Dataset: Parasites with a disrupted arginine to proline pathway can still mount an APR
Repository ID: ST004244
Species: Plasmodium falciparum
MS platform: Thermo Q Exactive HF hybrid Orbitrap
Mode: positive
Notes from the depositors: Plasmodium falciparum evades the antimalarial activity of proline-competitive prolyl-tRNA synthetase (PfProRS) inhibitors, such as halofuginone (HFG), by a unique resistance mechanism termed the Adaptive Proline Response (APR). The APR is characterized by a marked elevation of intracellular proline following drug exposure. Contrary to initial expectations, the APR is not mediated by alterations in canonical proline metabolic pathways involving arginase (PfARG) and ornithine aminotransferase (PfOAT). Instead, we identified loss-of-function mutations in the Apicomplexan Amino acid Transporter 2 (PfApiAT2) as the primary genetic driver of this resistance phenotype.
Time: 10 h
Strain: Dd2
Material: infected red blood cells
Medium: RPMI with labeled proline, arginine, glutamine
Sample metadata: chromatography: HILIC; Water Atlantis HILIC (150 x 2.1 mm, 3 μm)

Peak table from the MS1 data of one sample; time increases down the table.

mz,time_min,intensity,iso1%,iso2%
144.982,10.40,5.9e5,-,-
175.144,10.40,5.0e5,-,-
100.075,10.40,3.7e6,-,-
74.096,10.40,1.4e6,-,-
241.154,10.40,1.1e6,-,-
118.065,10.41,7.5e5,-,-
216.085,10.41,1.7e6,-,-
89.107,10.42,4.1e5,-,-
74.096,10.42,1.6e6,-,-
130.159,10.42,7.7e5,-,-
196.170,10.43,4.3e6,-,-
125.986,10.43,2.2e6,-,-
118.086,10.43,1.4e6,-,-
175.144,10.43,1.1e6,-,-
167.013,10.43,9.5e5,-,-
229.154,10.43,9.5e5,11,-
172.133,10.43,7.4e5,-,-
124.087,10.43,6.8e5,-,-
163.133,10.43,6.4e5,-,-
194.154,10.43,4.3e5,-,-
158.027,10.44,2.5e6,-,-
141.000,10.44,8.7e5,-,-
214.093,10.45,5.3e5,-,-
351.205,10.45,7.8e5,16,4
144.982,10.45,5.6e5,-,-
158.027,10.47,2.3e6,-,-
118.065,10.47,7.3e5,-,-
84.960,10.47,7.1e5,-,-
144.982,10.47,5.6e5,-,-
197.173,10.48,5.3e5,-,-
194.154,10.48,4.0e5,-,-
130.159,10.48,6.6e5,-,-
113.107,10.48,5.7e5,-,-
100.076,10.49,3.6e6,6,-
141.000,10.49,8.9e5,-,-
172.133,10.49,7.4e5,-,-
74.096,10.49,1.5e6,-,-
167.013,10.49,9.7e5,-,-
146.165,10.49,7.8e5,-,-
198.124,10.49,7.7e5,11,-
130.159,10.49,7.6e5,-,-
113.107,10.50,7.0e5,8,-
163.133,10.51,6.0e5,-,-
125.986,10.52,2.1e6,-,-
194.115,10.52,6.0e5,11,-
118.065,10.54,7.3e5,-,-
100.076,10.54,3.7e6,-,-
158.027,10.54,2.7e6,-,-
216.085,10.54,1.7e6,-,-
141.000,10.54,9.6e5,-,-
74.096,10.55,1.4e6,-,-
72.081,10.55,6.8e5,-,-
163.133,10.56,6.1e5,-,-
144.982,10.56,5.3e5,-,-
118.065,10.56,7.5e5,-,-
130.159,10.56,7.0e5,-,-
124.087,10.57,6.1e5,-,-
100.076,10.58,3.6e6,-,-
141.000,10.58,8.0e5,-,-
258.110,10.59,2.8e6,-,-
167.013,10.60,8.8e5,-,-
141.000,10.60,9.4e5,-,-
129.139,10.61,2.9e6,-,-
158.027,10.61,2.6e6,-,-
112.112,10.61,8.3e5,-,-
118.065,10.61,7.0e5,-,-
124.087,10.61,6.2e5,-,-
130.159,10.62,8.3e5,-,-
172.133,10.62,8.3e5,-,-
104.107,10.62,3.9e5,-,-
187.225,10.63,1.5e6,-,-
74.096,10.63,1.4e6,-,-
199.189,10.63,7.8e5,-,-
167.013,10.63,9.6e5,-,-
163.133,10.63,6.9e5,-,-
124.087,10.63,6.8e5,-,-
118.086,10.64,1.4e6,-,-
130.159,10.64,7.3e5,-,-
141.000,10.64,7.0e5,-,-
259.113,10.64,5.8e5,16,-
144.982,10.64,4.6e5,-,-
147.162,10.65,1.7e6,-,-
146.161,10.65,8.4e5,-,-
130.142,10.65,5.0e5,-,-
158.027,10.65,2.6e6,-,-
74.096,10.65,1.5e6,-,-
72.081,10.67,1.4e6,-,-
84.081,10.67,4.8e5,-,-
118.086,10.67,1.3e6,-,-
147.162,10.67,1.8e6,8,-
100.076,10.68,3.7e6,-,-
112.112,10.68,2.4e6,8,-
118.065,10.68,8.1e5,-,-
130.159,10.68,7.4e5,-,-
168.147,10.68,4.8e5,-,-
158.027,10.68,2.7e6,-,-
74.096,10.68,1.4e6,-,-
199.189,10.69,7.5e5,-,-
163.133,10.69,6.9e5,11,-
124.087,10.69,5.6e5,-,-
